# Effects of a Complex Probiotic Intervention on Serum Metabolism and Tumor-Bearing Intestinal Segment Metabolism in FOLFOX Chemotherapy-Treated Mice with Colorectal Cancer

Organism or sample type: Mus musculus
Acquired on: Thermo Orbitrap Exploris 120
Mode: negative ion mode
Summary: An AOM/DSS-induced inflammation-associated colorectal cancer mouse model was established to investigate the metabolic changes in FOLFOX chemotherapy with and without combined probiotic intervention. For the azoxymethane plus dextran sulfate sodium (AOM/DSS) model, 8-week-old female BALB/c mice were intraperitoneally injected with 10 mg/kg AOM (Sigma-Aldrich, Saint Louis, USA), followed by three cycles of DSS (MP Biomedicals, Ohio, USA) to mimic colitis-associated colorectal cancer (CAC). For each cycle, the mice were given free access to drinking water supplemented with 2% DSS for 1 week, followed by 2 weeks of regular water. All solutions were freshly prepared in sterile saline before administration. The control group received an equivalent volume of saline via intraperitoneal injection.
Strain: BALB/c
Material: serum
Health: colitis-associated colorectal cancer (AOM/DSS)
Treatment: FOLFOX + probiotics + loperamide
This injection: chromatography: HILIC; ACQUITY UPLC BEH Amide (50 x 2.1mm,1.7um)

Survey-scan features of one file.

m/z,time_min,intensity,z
509.238,0.65,2.3e6,1
463.341,0.65,2.2e6,1
82.504,0.65,2.1e6,-
89.024,0.66,1.0e7,1
121.029,0.66,8.6e6,1
159.102,0.66,8.2e6,1
94.980,0.66,2.8e6,-
113.024,0.67,1.9e7,1
131.034,0.67,8.7e6,1
177.040,0.67,6.4e6,1
149.045,0.67,5.5e6,1
85.029,0.67,5.0e6,-
71.014,0.67,3.9e6,-
122.975,0.67,3.6e6,-
117.019,0.67,2.5e6,-
333.206,0.67,2.2e6,1
213.016,0.67,2.1e6,-
227.066,0.68,2.7e7,1
287.087,0.68,9.7e6,1
111.019,0.68,8.4e6,1
984.624,0.68,2.6e6,1
263.043,0.68,2.5e6,-
131.071,0.72,4.6e6,-
225.112,0.72,2.1e6,1
87.008,0.73,2.1e7,1
242.175,0.73,1.2e7,1
141.016,0.73,3.6e6,1
509.287,0.73,2.2e6,1
87.008,0.75,8.6e7,1
265.055,0.77,4.7e6,1
846.580,0.77,2.9e6,-
844.566,0.78,3.5e6,1
872.598,0.79,3.0e6,1
278.051,0.83,2.2e6,1
369.227,0.84,2.2e6,1
197.006,0.86,3.5e6,1
87.008,0.87,1.1e8,1
254.014,0.87,2.1e6,1
307.028,0.92,2.9e6,1
197.031,0.93,1.4e8,1
417.051,0.93,1.0e7,1
433.025,0.93,5.8e6,1
653.045,0.93,2.2e6,1
198.028,0.93,2.1e6,-
165.005,0.93,2.0e6,1
204.066,0.96,3.5e6,-
141.016,0.96,3.3e6,-
117.055,1.01,9.5e6,1
141.016,1.05,4.1e6,-
149.045,1.11,5.2e6,1
243.061,1.14,1.1e7,1
185.021,1.14,9.7e6,1
306.057,1.14,5.1e6,1
226.011,1.14,3.4e6,1
361.201,1.14,2.9e6,1
279.038,1.15,4.3e7,1
226.996,1.15,6.8e6,1
284.088,1.16,7.5e6,1
320.064,1.16,5.3e6,1
92.928,1.16,3.8e6,-
94.925,1.16,2.8e6,-
108.902,1.16,2.5e6,-
792.529,1.16,2.2e6,1
281.054,1.23,2.7e7,1
208.985,1.23,2.5e6,-
124.991,1.28,1.2e7,1
213.016,1.36,9.0e6,1
157.036,1.52,1.2e8,1
193.013,1.52,8.2e6,1
114.030,1.52,5.0e6,1
97.004,1.52,3.7e6,-
841.596,1.53,1.2e7,1
839.581,1.53,5.5e6,1
847.643,1.59,1.3e7,1
845.629,1.60,8.1e6,1
739.551,1.63,1.0e7,1
514.283,1.68,9.7e6,1
166.017,1.68,7.5e6,-
206.081,1.68,5.3e6,-
117.019,1.68,3.4e6,-
196.028,1.68,3.0e6,-
152.002,1.68,2.8e6,-
202.108,1.68,2.3e6,-
128.035,1.68,2.2e6,1
103.040,1.69,4.9e7,1
763.549,1.69,2.8e7,-
791.580,1.69,7.2e6,1
181.050,1.69,5.5e6,-
89.024,1.69,5.2e6,-
819.613,1.69,5.2e6,1
789.565,1.69,4.2e6,1
188.034,1.69,4.1e6,-
817.597,1.69,3.7e6,1
245.011,1.69,3.3e6,-
210.043,1.69,3.0e6,-
737.535,1.70,2.7e8,1
199.037,1.70,4.7e7,1
765.564,1.70,4.0e7,1
764.552,1.70,2.4e7,-
300.038,1.70,1.7e7,1
192.066,1.70,7.5e6,1
139.984,1.70,4.5e6,-
751.550,1.70,4.2e6,1
180.999,1.70,3.8e6,-
795.492,1.70,3.6e6,1
811.466,1.70,3.4e6,1
134.894,1.70,3.0e6,-
762.538,1.70,2.7e6,-
735.518,1.71,2.0e7,1
84.620,1.71,3.1e6,-
688.542,1.71,3.0e6,1
129.019,1.71,2.3e6,-
298.069,1.71,2.2e6,-
223.081,1.73,7.6e6,1
787.594,1.73,5.3e6,1
242.996,1.73,3.3e6,1
82.171,1.73,2.7e6,-
84.732,1.73,2.7e6,-
81.948,1.74,1.3e7,-
789.609,1.74,9.4e6,1
723.518,1.75,8.3e6,-
687.538,1.75,7.9e6,-
805.604,1.75,3.2e6,1
82.170,1.75,3.2e6,-
183.082,1.76,4.1e7,1
725.516,1.76,3.3e6,1
737.573,1.76,2.9e6,-
180.033,1.76,2.4e6,-
178.050,1.76,2.3e6,-
761.579,1.77,2.1e8,1
759.562,1.77,1.9e7,1
84.620,1.77,9.8e6,-
261.043,1.77,9.5e6,1
84.732,1.77,4.0e6,-
885.646,1.77,3.7e6,1
747.563,1.78,1.3e7,1
172.097,1.78,4.5e6,-
724.522,1.78,3.8e6,-
117.055,1.78,2.9e6,-
281.247,1.79,3.6e6,1
616.469,1.80,1.1e7,1
602.300,1.80,5.4e6,1
733.547,1.80,4.6e6,1
709.503,1.80,2.9e6,1
101.024,1.81,2.2e7,1
273.006,1.81,8.6e6,1
602.344,1.81,6.6e6,1
437.266,1.81,6.5e6,1
245.092,1.81,6.4e6,1
578.300,1.81,4.0e6,1
492.344,1.81,3.9e6,1
94.980,1.81,2.9e6,-
666.468,1.81,2.3e6,1
582.376,1.82,8.1e7,1
558.332,1.82,4.4e7,1
585.350,1.82,9.4e6,-
365.232,1.82,4.9e6,1
508.338,1.82,3.1e6,1
1081.690,1.82,2.9e6,1
580.360,1.83,1.6e7,1
556.318,1.83,7.3e6,-
190.053,1.83,2.8e6,-
158.082,1.83,2.3e6,-
554.302,1.85,1.5e7,1
1053.659,1.85,2.9e6,1
464.313,1.86,1.3e7,1
581.319,1.86,3.8e6,-
217.002,1.86,2.4e6,1
638.438,1.86,2.0e6,1
530.300,1.87,4.4e7,1
578.344,1.87,3.7e7,1
524.276,1.87,2.7e7,1
557.320,1.87,1.2e7,-
1025.630,1.87,4.1e6,1
141.016,1.87,3.4e6,-
1073.679,1.87,2.3e6,1
636.347,1.87,2.0e6,1
554.344,1.88,1.3e8,1
500.276,1.88,1.2e7,1
610.406,1.88,4.4e6,1
1049.680,1.88,4.2e6,1
462.297,1.88,3.8e6,1
626.344,1.89,5.9e7,1
602.300,1.89,1.5e7,1
480.308,1.89,1.3e7,1
608.391,1.89,5.5e6,1
629.319,1.89,4.1e6,1
1121.676,1.89,3.1e6,1
628.322,1.89,2.2e6,-
572.347,1.89,2.1e6,1
602.344,1.90,2.9e7,1
596.391,1.90,9.4e6,1
436.282,1.90,9.2e6,1
1077.707,1.90,5.6e6,-
578.300,1.90,5.0e6,1
283.263,1.90,3.6e6,-
871.568,1.90,2.8e6,1
478.292,1.90,2.3e6,1
895.568,1.90,2.2e6,-
869.551,1.90,2.0e6,-
558.331,1.91,4.6e7,1
1105.735,1.91,2.2e7,1
585.351,1.91,1.3e7,1
508.338,1.91,9.0e6,1
584.353,1.91,7.6e6,-
1081.691,1.91,6.2e6,1
1149.705,1.91,3.8e6,1
476.276,1.91,2.9e6,1
1125.711,1.91,2.2e6,-
582.376,1.92,3.9e8,1
909.545,1.92,8.6e7,1
899.561,1.92,1.0e7,1
907.528,1.92,3.7e6,1
885.547,1.93,2.1e9,1
98.395,1.93,8.0e7,-
883.529,1.93,5.1e7,1
98.506,1.93,4.3e7,-
98.392,1.93,1.8e7,-
886.697,1.93,2.5e6,-
221.390,1.93,2.5e6,-
871.530,1.95,3.3e7,1
857.515,1.96,2.5e8,1
580.360,1.96,5.1e7,1
881.514,1.96,3.7e7,1
514.282,1.96,2.4e7,1
1101.706,1.96,5.1e6,1
578.344,1.97,1.2e8,1
568.360,1.97,1.6e7,1
1077.705,1.97,1.3e7,1
504.308,1.97,3.0e6,1
855.498,1.97,2.9e6,-
782.492,1.97,2.0e6,-
524.276,1.98,7.8e7,1
1073.674,1.98,1.6e7,1
1019.606,1.98,7.8e6,1
554.344,1.99,6.7e8,1
861.545,1.99,1.4e8,1
1049.674,1.99,5.5e7,1
500.276,1.99,3.5e7,1
530.300,1.99,3.0e7,1
557.319,1.99,1.3e7,-
255.232,1.99,7.2e6,1
95.728,1.99,5.2e6,-
95.839,1.99,2.5e6,-
95.504,1.99,2.3e6,-
537.329,1.99,2.1e6,-
833.515,2.00,1.2e8,1
480.308,2.00,6.5e7,1
556.322,2.00,6.8e6,-
847.530,2.00,5.9e6,1
1025.629,2.00,5.3e6,1
92.613,2.00,4.6e6,-
995.606,2.00,3.7e6,1
92.725,2.00,2.3e6,-
478.292,2.01,1.5e7,1
975.637,2.01,7.6e6,1
552.329,2.01,5.1e6,1
540.328,2.01,4.9e6,1
494.359,2.01,3.6e6,1
1052.644,2.01,2.6e6,-
636.346,2.01,2.5e6,1
973.620,2.01,2.4e6,1
566.381,2.01,2.3e6,1
971.606,2.02,3.0e6,1
466.293,2.02,2.4e6,-
476.277,2.03,3.6e7,1
584.355,2.03,2.0e7,1
540.365,2.03,4.5e6,1
947.606,2.03,2.3e6,1
452.277,2.04,6.2e7,1
466.328,2.04,5.9e6,1
570.376,2.04,4.1e6,1
612.386,2.06,3.8e6,1
201.037,2.07,4.8e6,1
307.033,2.07,2.1e6,1
217.011,2.07,2.1e6,-
89.024,2.08,8.9e8,1
187.041,2.08,1.3e8,1
186.045,2.08,3.1e7,1
90.027,2.08,3.1e7,-
221.011,2.08,4.6e6,1
293.032,2.08,3.3e6,1
87.008,2.08,2.3e6,-
283.081,2.13,4.0e6,1
540.271,2.13,2.0e6,1
103.040,2.19,1.1e8,1
201.057,2.19,2.0e7,1
215.072,2.19,5.4e6,1
200.060,2.19,4.7e6,1
407.279,2.19,2.1e6,1
189.040,2.20,2.0e6,-
90.027,2.21,2.3e6,-
243.061,2.27,9.4e6,1
619.287,2.46,5.9e6,1
619.287,2.55,2.9e7,1
183.015,2.55,6.9e6,1
599.318,2.55,5.9e6,1
141.016,2.55,2.3e6,-
146.965,2.58,3.2e6,-
595.287,2.58,3.2e6,1
343.071,2.60,2.1e6,1
164.071,2.61,1.1e7,1
344.134,2.62,4.4e6,1
222.134,2.62,3.8e6,1
119.034,2.62,2.1e6,1
160.061,2.62,2.0e6,1
130.087,2.63,2.7e7,1
133.106,2.63,7.3e6,1
367.104,2.63,6.4e6,1
203.082,2.63,5.6e6,1
152.995,2.63,2.9e6,1
98.024,2.63,2.4e6,1
218.103,2.66,2.9e7,1
281.098,2.66,2.7e6,1
437.213,2.66,2.4e6,1
146.965,2.72,2.9e6,-
130.087,2.73,1.3e7,-
182.031,2.77,1.4e7,1
215.032,2.80,4.4e7,1
242.051,2.81,2.5e7,1
113.024,2.81,4.7e6,-
119.034,2.81,3.5e6,1
144.030,2.81,3.3e6,-
217.002,2.82,3.5e6,1
148.043,2.85,2.1e6,-
124.007,2.86,7.8e7,1
124.007,2.88,1.6e8,1
249.021,2.88,2.1e7,1
499.050,2.88,6.5e6,1
874.092,2.88,4.1e6,1
749.077,2.88,3.8e6,1
624.064,2.88,3.7e6,1
999.106,2.88,2.2e6,1
79.957,2.88,2.1e6,-
89.024,2.90,1.6e7,1
179.055,2.91,2.6e7,1
304.070,2.91,8.6e6,1
113.024,2.91,6.7e6,1
101.024,2.91,6.2e6,1
161.045,2.91,5.8e6,1
119.034,2.91,4.8e6,-
71.014,2.91,3.7e6,1
239.076,2.91,3.6e6,1
279.232,2.91,3.3e6,-
143.034,2.91,3.3e6,1
367.104,2.93,3.1e7,1
215.032,2.93,1.4e7,1
366.108,2.93,7.9e6,-
146.045,2.93,4.1e6,-
144.030,2.93,3.7e6,1
126.019,2.93,2.9e6,-
271.003,2.93,2.5e6,1
182.031,2.94,3.9e6,1
308.098,2.95,7.3e6,1
128.035,2.96,2.4e7,1
146.965,2.96,2.4e6,-
116.071,2.97,1.1e7,1
214.048,3.03,6.3e6,1
89.024,3.03,5.8e6,-
156.990,3.04,1.2e8,1
352.944,3.04,1.3e7,1
450.920,3.04,1.3e7,1
548.897,3.04,6.4e6,1
254.967,3.04,5.0e6,1
141.016,3.04,2.9e6,1
646.874,3.04,2.8e6,1
408.910,3.04,2.5e6,1
212.032,3.05,4.6e6,1
114.056,3.05,4.5e6,1
146.965,3.27,4.0e6,-
141.016,3.28,2.8e8,1
1014.026,3.31,1.3e7,1
1149.010,3.31,1.0e7,1
944.003,3.31,9.2e6,1
1026.006,3.31,8.4e6,1
932.524,3.31,7.3e6,-
1014.527,3.31,7.1e6,1
891.523,3.31,6.7e6,1
879.543,3.31,6.2e6,1
920.544,3.31,5.6e6,1
739.498,3.31,4.9e6,1
944.504,3.31,4.8e6,1
780.500,3.31,4.5e6,2
985.506,3.31,4.3e6,2
756.036,3.31,4.1e6,2
645.013,3.31,2.5e6,-
141.016,3.33,6.4e8,-
387.025,3.33,4.3e8,1
469.028,3.33,3.7e8,1
551.030,3.33,3.1e8,1
305.022,3.33,2.6e8,1
633.033,3.33,2.2e8,1
715.035,3.33,1.6e8,1
223.019,3.33,1.1e8,1
797.038,3.33,7.2e7,1
879.041,3.33,4.3e7,1
961.043,3.33,3.0e7,1
1043.046,3.33,1.8e7,1
850.020,3.33,1.6e7,1
891.021,3.33,1.4e7,1
